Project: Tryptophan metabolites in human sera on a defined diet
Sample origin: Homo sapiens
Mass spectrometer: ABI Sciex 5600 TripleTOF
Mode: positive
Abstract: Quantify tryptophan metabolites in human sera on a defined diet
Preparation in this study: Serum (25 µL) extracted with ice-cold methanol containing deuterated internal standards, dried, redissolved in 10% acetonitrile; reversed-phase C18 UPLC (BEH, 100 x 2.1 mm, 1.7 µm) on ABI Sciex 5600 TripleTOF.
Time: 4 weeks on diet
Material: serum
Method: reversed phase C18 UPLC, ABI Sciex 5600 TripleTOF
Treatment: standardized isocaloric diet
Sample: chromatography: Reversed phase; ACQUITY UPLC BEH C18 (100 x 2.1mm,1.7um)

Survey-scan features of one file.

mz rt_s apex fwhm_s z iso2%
475.352 810 3.4e2 16 - -
384.367 810 3.0e2 30 - -
418.848 810 2.7e2 9 - -
323.256 810 2.0e2 32 - -
365.268 810 1.5e2 25 - -
415.326 812 7.9e2 11 - -
366.273 812 7.2e2 11 2 -
339.305 812 5.9e2 11 - -
366.340 812 4.8e2 18 - -
251.191 812 4.0e2 11 - -
441.348 812 3.8e2 41 - -
261.175 812 3.1e2 23 - -
393.342 812 3.0e2 14 - -
344.353 812 2.7e2 18 - -
338.383 812 2.1e2 16 - -
414.279 812 1.8e2 21 - -
289.285 812 1.6e2 9 - -
293.242 814 6.0e2 11 - -
227.224 814 3.8e2 9 - -
335.259 814 3.6e2 11 - -
477.371 814 2.8e2 9 - -
311.253 814 2.4e2 16 - -
189.182 814 8.0e1 18 - -
371.323 817 7.8e2 9 - -
497.397 817 7.6e2 14 - -
412.321 817 6.9e2 18 - -
271.292 817 3.2e2 16 - -
333.241 817 2.7e2 11 - -
265.245 817 1.4e2 11 - -
113.142 817 1.1e2 21 - -
269.241 819 7.4e2 18 - -
494.887 819 7.2e2 12 - -
364.326 819 4.0e2 14 - -
491.906 819 4.0e2 12 - -
419.364 819 3.3e2 11 - -
55.044 819 3.3e2 44 - -
434.372 819 2.8e2 12 - -
207.194 819 2.0e2 16 - -
393.261 819 1.7e2 21 - -
385.384 819 1.5e2 14 - -
451.318 821 8.5e2 23 - -
429.334 821 8.4e2 12 - -
408.355 821 5.0e2 16 - -
322.295 821 3.7e2 18 - -
470.394 821 3.5e2 16 - -
448.378 821 3.3e2 14 - -
299.253 821 2.8e2 18 - -
431.434 821 2.7e2 32 - -
211.190 821 2.4e2 16 - -
467.344 821 2.3e2 12 - -
246.255 821 2.1e2 21 - -
175.165 821 1.6e2 25 - -
341.132 821 1.6e2 28 - -
355.148 821 1.1e2 16 - -
279.122 821 1.1e2 28 - -
214.201 823 8.3e2 7 - -
244.215 823 6.4e2 9 - -
226.203 823 6.0e2 12 - -
466.385 823 5.6e2 16 - -
197.173 823 3.6e2 12 - -
437.320 823 3.6e2 14 - -
209.175 823 2.2e2 21 - -
161.147 823 2.2e2 30 - -
198.205 823 1.8e2 23 - -
193.178 823 1.7e2 16 - -
273.197 823 1.3e2 23 - -
421.313 823 1.1e2 25 - -
181.176 826 1.1e2 9 - -
237.210 828 6.0e2 11 - -
292.183 828 4.5e2 14 - -
415.368 830 4.7e2 11 - -
397.356 830 4.4e2 14 - -
373.312 830 2.1e2 9 - -
170.133 833 8.3e2 11 - -
414.834 833 6.3e2 14 - -
384.304 833 5.7e2 9 - -
406.321 833 5.6e2 14 2 -
153.105 833 5.2e2 14 - -
109.110 833 5.1e2 18 - -
255.258 833 4.6e2 16 - -
392.821 833 3.7e2 14 - -
183.156 833 2.1e2 14 - -
198.170 833 1.3e2 25 - -
139.124 833 1.0e2 44 - -
121.111 833 8.6e1 18 - -
51.013 833 6.5e1 23 - -
459.408 835 7.8e2 9 - -
284.289 835 4.8e2 7 - -
373.783 835 3.5e2 7 - -
306.271 835 3.2e2 7 - -
305.190 835 3.0e2 18 - -
470.026 835 2.0e2 14 - -
313.316 835 1.9e2 23 - -
375.289 835 1.9e2 16 - -
447.427 835 1.7e2 14 - -
449.339 835 1.7e2 14 - -
307.257 835 1.5e2 18 - -
363.222 835 1.2e2 14 - -
343.324 835 1.0e2 28 - -
239.113 835 1.0e2 18 - -
282.309 837 7.3e2 14 - -
67.033 837 6.3e2 44 - -
471.345 837 5.7e2 16 - -
240.125 837 4.2e2 11 - -
186.167 837 4.2e2 9 - -
440.335 837 4.1e2 30 3 -
52.021 837 3.2e2 101 - -
456.667 837 3.1e2 14 3 -
335.258 837 2.6e2 23 - -
423.817 837 2.0e2 30 - -
265.207 837 1.7e2 18 - -
163.126 837 1.3e2 11 - -
126.972 837 1.1e2 108 - -
279.262 840 8.4e2 18 1 -
425.332 840 7.0e2 12 1 -
498.914 840 4.5e2 12 - -
410.812 840 3.8e2 28 - -
371.232 840 2.8e2 9 - -
341.350 840 2.3e2 11 - -
261.176 840 2.3e2 67 - -
312.287 840 1.9e2 9 - -
217.202 840 1.3e2 37 - -
155.121 842 7.5e2 14 - -
454.882 842 4.0e2 11 2 -
476.899 842 3.8e2 12 - -
433.371 842 3.3e2 16 - -
442.324 842 3.1e2 14 - -
203.185 842 2.6e2 57 - -
339.254 842 2.4e2 9 - -
171.117 842 2.4e2 16 - -
368.224 842 2.3e2 32 - -
487.356 842 2.2e2 9 - -
446.868 842 2.1e2 11 - -
100.964 842 8.0e1 23 - -
380.297 842 7.9e1 21 - -
257.201 844 5.6e2 9 - -
293.239 844 5.0e2 9 - -
419.363 844 4.2e2 21 - -
249.209 844 3.4e2 11 - -
407.324 844 3.0e2 21 - -
463.395 844 2.5e2 11 - -
453.365 844 2.4e2 16 - -
383.339 844 2.2e2 60 - -
247.217 844 1.9e2 32 - -
498.711 844 1.4e2 16 - -
379.317 844 1.3e2 23 - -
349.221 844 1.3e2 16 - -
464.344 844 1.3e2 16 - -
485.914 844 1.3e2 18 - -
403.323 844 1.3e2 18 - -
361.278 844 1.2e2 23 - -
315.210 844 1.0e2 14 - -
119.095 844 9.1e1 23 - -
424.351 846 4.4e2 9 - -
226.240 846 4.2e2 9 - -
483.378 846 2.7e2 9 - -
253.243 846 2.6e2 16 - -
250.208 846 1.2e2 23 - -
215.148 846 8.6e1 18 - -
481.333 849 4.1e2 9 - -
321.269 849 1.8e2 21 - -
276.261 853 6.5e2 11 - -
474.369 853 5.7e2 14 - -
451.442 853 5.5e2 9 - -
334.286 853 3.1e2 21 - -
489.041 853 2.8e2 16 - -
491.030 853 2.5e2 16 - -
457.417 853 2.4e2 18 - -
429.384 853 2.1e2 18 - -
163.091 853 1.7e2 14 - -
361.313 853 1.6e2 28 - -
445.418 853 1.1e2 21 - -
432.321 856 7.3e2 7 - -
357.301 856 6.5e2 7 - -
313.270 856 6.2e2 11 - -
461.339 856 5.3e2 9 3 -
339.337 856 4.8e2 11 - -
421.843 856 4.7e2 9 - -
476.019 856 4.5e2 16 - -
269.238 856 3.7e2 9 - -
293.242 856 3.0e2 21 - -
409.326 856 2.0e2 34 - -
476.688 856 1.9e2 14 - -
467.416 856 1.2e2 14 - -
254.241 856 9.9e1 11 - -
338.303 858 6.5e2 7 - -
423.383 858 4.2e2 16 - -
214.202 858 4.1e2 9 - -
198.205 858 3.9e2 14 - -
411.817 858 3.9e2 46 - -
441.349 858 3.9e2 25 - -
349.331 858 3.9e2 9 - -
245.252 858 3.6e2 23 - -
422.812 858 3.4e2 9 2 -
403.822 858 3.2e2 14 - -
145.135 858 2.7e2 9 - -
356.274 858 2.4e2 21 - -
233.252 858 2.2e2 7 - -
189.168 858 2.2e2 9 - -
305.192 858 2.2e2 32 - -
167.049 858 1.7e2 9 - -
420.802 858 1.4e2 32 - -
113.141 858 1.4e2 11 - -
270.307 858 1.3e2 39 - -
211.192 858 1.1e2 34 - -
115.122 858 9.1e1 16 - -
347.332 858 7.9e1 25 - -
380.289 860 6.5e2 7 2 -
343.263 860 4.4e2 16 - -
477.374 860 3.9e2 16 - -
446.665 860 3.4e2 12 3 -
431.987 860 2.3e2 18 - -
293.278 860 1.5e2 7 - -
369.293 860 1.2e2 23 - -
153.141 860 9.3e1 23 - -
271.218 860 8.0e1 23 - -
219.197 863 7.4e2 12 - -
475.393 863 4.7e2 9 - -
338.268 863 4.2e2 16 - -
420.364 863 1.7e2 67 - -
403.400 863 9.8e1 14 - -
353.218 865 8.6e2 11 - -
289.672 865 7.2e2 7 - -
255.237 865 6.5e2 11 - -
273.250 865 5.4e2 11 - -
273.196 865 2.1e2 14 - -
371.231 867 8.3e2 11 - -
415.200 867 5.1e2 18 - -
499.389 867 3.2e2 46 - -
482.313 867 1.7e2 14 - -
171.118 867 1.5e2 28 - -
472.884 869 8.5e2 11 1 -
393.269 869 4.9e2 21 - -
464.872 869 3.9e2 16 - -
453.376 869 3.0e2 14 - -
493.715 869 2.9e2 21 3 -
498.384 869 2.6e2 9 - -
461.891 869 2.4e2 16 - -
402.818 869 2.1e2 78 - -
429.317 869 1.5e2 16 - -
417.309 869 1.1e2 11 - -
279.189 872 6.1e2 14 1 -
495.364 872 5.0e2 14 3 -
427.337 872 4.4e2 9 - -
431.362 872 3.7e2 7 - -
291.300 872 3.0e2 16 - -
448.397 872 1.6e2 39 - -
173.170 872 1.1e2 37 - -
407.289 872 1.1e2 16 - -
464.694 872 8.0e1 14 - -
450.868 874 4.4e2 14 2 -
172.150 874 4.0e2 18 - -
342.317 874 3.4e2 32 2 -
479.378 874 2.5e2 14 - -
194.135 874 2.4e2 23 - -
367.290 874 2.3e2 9 - -
277.245 874 2.0e2 14 - -
225.207 874 1.9e2 14 - -
337.265 874 1.7e2 21 - -
439.876 874 1.6e2 12 - -
412.317 874 1.4e2 14 - -
349.223 874 1.3e2 51 - -
442.354 876 4.6e2 16 2 -
341.284 876 4.1e2 14 - -
354.233 876 3.7e2 14 - -
484.381 876 3.7e2 18 - -
371.143 876 2.8e2 9 - -
239.261 876 2.6e2 16 - -
466.015 876 2.3e2 21 - -
369.237 876 2.3e2 14 - -
309.238 876 2.2e2 23 - -
459.357 876 2.0e2 30 - -
287.271 876 1.9e2 9 - -
372.404 876 1.8e2 14 - -
399.356 876 1.8e2 18 - -
429.306 876 1.5e2 25 - -
493.370 876 1.0e2 18 - -
317.281 876 9.6e1 21 - -
431.863 876 9.0e1 16 - -
389.313 879 8.2e2 18 1 -
237.209 879 7.3e2 16 - -
368.467 879 5.7e2 7 - -
252.259 879 3.8e2 16 - -
227.224 879 1.9e2 30 - -
461.379 879 1.8e2 23 - -
343.320 879 1.8e2 30 - -
470.375 879 8.5e1 21 - -
467.354 881 5.8e2 14 - -
468.361 881 3.6e2 16 - -
223.192 881 3.3e2 9 - -
420.337 881 2.4e2 18 1 -
428.852 881 1.7e2 16 2 -
393.259 881 1.4e2 11 - -
361.315 881 1.4e2 12 - -
300.179 881 1.2e2 67 - -
463.430 881 9.4e1 46 - -
95.093 883 7.0e2 9 - -
133.112 883 4.0e2 23 - -
310.308 886 4.4e2 16 - -
487.355 886 4.0e2 48 1 -
277.240 886 1.8e2 16 - -
170.170 888 4.8e2 14 - -
147.130 888 3.4e2 11 - -
422.812 888 3.4e2 48 - -
451.337 888 2.2e2 14 - -
220.203 888 1.3e2 37 - -
395.376 888 1.2e2 18 - -
436.992 888 1.1e2 9 - -
391.373 888 7.5e1 21 - -
240.222 890 7.5e2 7 - -
347.300 890 6.4e2 18 - -
385.351 890 4.4e2 11 - -
280.220 890 3.7e2 11 - -
264.222 890 3.2e2 14 - -
329.283 890 2.6e2 7 - -
476.373 890 2.5e2 18 - -
387.298 890 2.3e2 23 - -
365.309 890 2.3e2 44 - -
421.303 890 2.0e2 16 - -
459.306 890 2.0e2 30 - -
371.357 890 1.7e2 25 - -
409.815 890 1.6e2 14 - -
398.382 890 1.3e2 34 - -
181.178 890 1.1e2 16 - -
372.410 890 1.0e2 23 - -
121.111 892 6.8e2 11 - -
346.310 892 6.5e2 28 - -
250.204 892 5.6e2 7 - -
493.393 892 4.8e2 14 2 -
211.191 892 4.8e2 9 - -
151.125 892 2.4e2 11 - -
175.165 892 2.2e2 30 - -
163.164 892 1.9e2 18 - -
490.916 892 1.5e2 11 - -
397.799 892 1.2e2 34 - -
267.261 892 8.9e1 32 - -
395.287 895 5.1e2 9 - -
192.154 895 3.6e2 25 - -
137.145 895 2.0e2 25 - -
482.901 895 1.7e2 9 - -
385.303 895 1.7e2 18 - -
313.179 895 1.4e2 23 - -
337.312 895 1.2e2 28 - -
481.291 895 1.1e2 14 - -
444.386 895 9.0e1 16 - -
323.185 895 8.0e1 12 - -
395.147 897 7.4e2 9 - -
485.366 897 3.8e2 16 - -
283.255 897 3.6e2 7 - -
399.313 897 2.3e2 14 - -
327.288 897 1.9e2 12 - -
319.260 897 1.2e2 18 - -
347.309 897 7.8e1 18 - -
279.124 897 6.7e1 21 - -
368.261 899 8.0e2 9 - -
135.128 899 7.8e2 9 - -
119.096 899 7.0e2 7 - -
294.275 899 6.9e2 11 - -
123.127 899 6.2e2 12 - -
114.100 899 5.0e2 9 - -
375.291 899 4.0e2 16 - -
296.291 899 3.9e2 9 - -
85.071 899 3.6e2 25 - -
97.108 899 3.2e2 16 - -
105.078 899 2.2e2 28 - -
83.055 899 1.3e2 18 - -
123.091 899 1.0e2 57 - -
370.258 899 7.2e1 21 - -
376.369 902 4.4e2 16 - -
463.394 902 2.9e2 25 - -
412.823 902 2.6e2 34 - -
438.370 902 1.8e2 23 - -
363.204 902 1.6e2 21 - -
405.376 902 1.5e2 16 - -
403.400 902 1.3e2 25 - -
404.318 902 7.7e1 25 - -
184.091 904 4.3e2 9 - -
471.377 904 2.9e2 28 2 -
371.362 904 1.4e2 23 - -
343.233 904 1.2e2 41 - -
483.709 904 1.2e2 18 3 -
420.798 904 9.8e1 32 - -
469.031 904 9.6e1 16 - -
337.203 904 9.5e1 18 - -
143.972 904 7.6e1 124 - -
185.135 906 5.6e2 9 - -
178.138 906 4.3e2 9 - -
479.891 906 2.7e2 16 2 -
139.124 906 2.7e2 14 - -
261.248 906 2.3e2 14 - -
452.363 906 2.1e2 32 - -
341.342 906 2.0e2 11 - -
445.383 906 1.9e2 23 - -
419.799 906 1.9e2 37 - -
485.697 906 1.4e2 21 - -
395.372 906 1.3e2 11 - -
326.415 906 8.5e1 25 - -
417.337 906 6.3e1 9 - -
460.354 909 6.0e2 9 2 -
491.356 909 1.9e2 21 - -
